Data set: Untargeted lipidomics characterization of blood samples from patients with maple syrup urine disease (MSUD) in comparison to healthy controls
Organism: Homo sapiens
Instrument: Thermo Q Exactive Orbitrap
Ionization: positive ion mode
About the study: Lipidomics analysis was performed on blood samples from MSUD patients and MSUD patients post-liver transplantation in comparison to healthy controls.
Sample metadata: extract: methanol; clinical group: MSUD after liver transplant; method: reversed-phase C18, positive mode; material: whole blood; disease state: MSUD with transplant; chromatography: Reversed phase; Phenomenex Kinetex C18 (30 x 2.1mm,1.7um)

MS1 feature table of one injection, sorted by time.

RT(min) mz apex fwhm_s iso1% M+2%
4.02 267.2564 2.2e4 27 - -
4.02 223.0969 1.8e4 9 - -
4.04 157.0861 2.7e4 69 - -
4.04 399.2509 2.4e4 28 - -
4.04 156.1021 2.0e4 25 - -
4.04 140.1071 1.9e4 8 - -
4.06 742.6192 1.7e4 14 - -
4.11 580.4170 2.6e4 10 - -
4.11 369.1250 2.4e4 64 - -
4.13 444.3259 2.1e4 26 - -
4.13 416.2152 2.0e4 26 - -
4.13 182.1421 2.0e4 30 - -
4.15 187.0966 2.6e4 68 - -
4.15 684.3964 2.5e4 58 - -
4.15 922.6674 2.4e4 38 - -
4.15 478.3716 2.3e4 30 - -
4.15 274.1649 2.2e4 56 - -
4.15 395.3564 2.0e4 55 - -
4.15 832.2419 2.0e4 9 - -
4.15 139.1121 1.9e4 22 - -
4.17 399.3470 3.3e4 64 - -
4.17 391.3107 1.8e4 29 - -
4.17 255.1957 1.7e4 14 - -
4.17 387.1808 1.7e4 16 - -
4.17 451.3614 1.6e4 13 - -
4.19 486.3727 6.9e4 56 - -
4.19 228.1596 5.1e4 69 - -
4.19 394.2226 3.5e4 64 - -
4.19 700.5729 3.1e4 63 - -
4.19 262.1650 2.7e4 67 - -
4.19 444.4049 2.6e4 62 - -
4.19 595.4974 2.5e4 63 - -
4.19 288.1807 2.0e4 44 - -
4.22 902.6772 2.5e4 43 - -
4.22 728.6058 2.1e4 9 - -
4.22 352.3213 1.9e4 20 - -
4.22 1055.2972 1.8e4 8 - -
4.22 211.0969 1.7e4 14 - -
4.24 269.2112 1.8e4 9 - -
4.26 344.2257 1.2e5 68 26 -
4.26 477.3694 3.4e4 63 - -
4.26 204.0199 3.1e4 67 - -
4.26 270.1701 2.8e4 69 - -
4.26 835.6181 2.4e4 47 - -
4.26 371.1013 2.0e4 8 - -
4.26 306.1548 2.0e4 58 - -
4.26 201.1124 1.9e4 12 - -
4.28 358.2412 9.6e4 67 - -
4.28 247.0508 7.8e4 85 - -
4.28 200.1283 3.4e4 72 - -
4.28 299.2582 2.4e4 63 - -
4.28 169.1054 2.3e4 58 - -
4.28 171.0653 2.3e4 60 - -
4.28 269.1752 1.9e4 39 - -
4.28 206.1025 1.8e4 33 - -
4.30 127.1232 2.7e4 72 - -
4.30 240.1232 1.9e4 9 - -
4.30 185.1731 1.7e4 7 - -
4.32 214.1438 1.2e5 92 - -
4.32 580.4167 2.0e4 7 - -
4.32 688.4984 1.6e4 8 - -
4.35 789.6185 2.0e4 31 - -
4.37 462.4155 2.5e4 56 - -
4.37 788.6711 2.1e4 12 - -
4.37 676.2346 2.0e4 20 - -
4.37 137.1074 1.9e4 26 - -
4.39 727.5759 2.5e4 62 - -
4.39 316.1942 2.4e4 59 - -
4.39 531.4459 1.9e4 16 - -
4.39 771.6026 1.8e4 39 - -
4.39 167.1181 1.6e4 8 - -
4.41 429.2895 5.2e4 50 - -
4.41 195.1857 2.4e4 50 - -
4.41 245.1383 2.4e4 63 - -
4.41 265.1430 2.1e4 46 - -
4.41 457.2712 2.0e4 5 - -
4.41 252.1595 2.0e4 26 - -
4.41 639.5245 2.0e4 25 - -
4.41 242.1752 2.0e4 21 - -
4.41 576.3741 2.0e4 8 - -
4.41 479.3359 1.9e4 10 - -
4.41 1055.2975 1.9e4 8 - -
4.41 742.6191 1.9e4 20 - -
4.41 825.7734 1.7e4 14 - -
4.41 376.2118 1.6e4 16 - -
4.43 683.5494 2.6e4 30 - -
4.43 646.4538 2.2e4 13 - -
4.46 237.1850 2.0e4 18 - -
4.46 182.0966 1.5e4 9 - -
4.48 163.1694 2.5e4 33 - -
4.48 557.4721 1.6e4 10 - -
4.50 161.1537 2.0e4 33 - -
4.50 590.3896 1.7e4 14 - -
4.52 430.2439 2.4e4 63 - -
4.52 269.2111 2.0e4 12 - -
4.52 647.4582 1.8e4 8 - -
4.52 269.1383 1.7e4 14 - -
4.54 196.0640 4.4e4 67 - -
4.54 311.1041 2.1e4 17 - -
4.54 142.1422 2.0e4 33 - -
4.56 470.3501 2.4e4 60 - -
4.56 602.4281 2.0e4 8 - -
4.56 311.2945 1.9e4 16 - -
4.56 267.1596 1.7e4 17 - -
4.59 359.2442 2.7e4 62 - -
4.59 202.1074 1.6e4 13 - -
4.61 751.5635 3.5e4 64 - -
4.61 536.3902 3.0e4 60 - -
4.61 200.1647 2.9e4 76 - -
4.61 474.3805 2.9e4 62 - -
4.61 646.4535 2.7e4 12 - -
4.61 304.1756 2.6e4 62 - -
4.61 329.2468 2.3e4 26 - -
4.61 551.4714 2.2e4 12 - -
4.61 199.1885 2.0e4 33 - -
4.61 418.3893 1.9e4 14 - -
4.61 255.1955 1.8e4 9 - -
4.63 472.3569 8.6e4 56 28 -
4.63 457.3205 4.0e4 47 - -
4.63 136.9403 3.6e4 72 - -
4.63 562.9294 2.2e4 20 - -
4.63 409.2712 2.2e4 14 - -
4.63 548.4677 2.1e4 7 - -
4.63 782.7225 2.0e4 13 - -
4.63 455.4092 1.8e4 13 - -
4.63 139.1121 1.8e4 13 - -
4.63 235.1694 1.7e4 12 - -
4.65 441.3723 2.5e4 51 - -
4.65 791.5918 2.5e4 64 - -
4.65 468.3899 2.4e4 56 - -
4.65 424.3635 2.3e4 10 - -
4.65 193.1225 2.2e4 10 - -
4.65 144.1748 2.2e4 60 - -
4.65 512.4161 2.2e4 52 - -
4.65 540.4466 2.1e4 35 - -
4.65 902.6770 2.1e4 16 - -
4.65 414.2699 2.1e4 18 - -
4.65 452.3948 2.0e4 25 - -
4.65 254.1752 1.9e4 55 - -
4.65 182.1541 1.9e4 14 - -
4.65 223.1694 1.8e4 10 - -
4.67 458.3408 5.9e4 55 - -
4.67 443.3052 5.6e4 47 - -
4.67 354.2766 2.8e4 46 - -
4.67 334.1861 2.5e4 18 - -
4.67 922.6670 2.4e4 16 - -
4.67 219.1745 2.1e4 9 - -
4.67 223.1330 2.0e4 10 - -
4.67 256.1757 1.9e4 12 - -
4.67 153.1468 1.9e4 35 - -
4.67 269.1750 1.8e4 5 - -
4.67 715.5918 1.7e4 12 - -
4.67 240.1231 1.7e4 12 - -
4.69 330.2098 9.0e4 67 - -
4.69 290.0816 6.9e4 86 - -
4.69 351.0018 3.8e4 42 - -
4.69 450.3411 3.4e4 58 - -
4.69 368.2920 2.7e4 62 - -
4.69 276.1443 2.3e4 18 - -
4.69 231.1230 2.2e4 63 - -
4.69 552.4848 2.1e4 13 - -
4.69 201.1123 1.8e4 16 - -
4.72 271.0507 3.9e4 69 - -
4.72 193.0066 2.7e4 67 - -
4.72 399.2505 2.2e4 26 - -
4.74 343.2954 1.5e5 98 21 -
4.74 516.2088 8.7e4 69 - -
4.74 230.2480 3.6e4 73 - -
4.74 206.1025 2.2e4 24 - -
4.74 196.1577 2.2e4 9 - -
4.76 256.1843 1.2e5 46 13 -
4.76 340.1241 1.2e5 8 - -
4.76 360.1503 9.0e4 7 - -
4.76 332.3313 7.7e4 14 - -
4.76 430.3894 6.1e4 8 - -
4.76 304.3000 5.5e4 16 - -
4.76 402.3579 4.1e4 13 - -
4.76 326.3782 4.0e4 39 - -
4.76 279.1849 3.7e4 5 - -
4.76 212.1969 3.5e4 50 - -
4.76 212.0589 3.3e4 5 - -
4.76 146.1541 3.3e4 67 - -
4.76 158.1734 2.6e4 52 - -
4.76 550.6287 2.2e4 37 - -
4.76 163.1331 1.8e4 14 - -
4.78 260.1173 2.2e5 5 - -
4.78 219.0906 2.1e5 7 - -
4.78 200.9969 2.0e5 5 - -
4.78 181.0146 1.9e5 7 - -
4.78 361.0534 1.6e5 8 - -
4.78 279.1482 1.5e5 5 - -
4.78 249.2539 1.4e5 5 - -
4.78 141.9836 1.1e5 5 - -
4.78 199.9993 1.0e5 7 - -
4.78 218.0325 9.7e4 5 - -
4.78 181.0286 9.2e4 7 - -
4.78 150.1280 8.3e4 9 - -
4.78 241.0863 7.2e4 7 - -
4.78 260.1542 7.2e4 5 - -
4.78 263.1343 6.5e4 5 - -
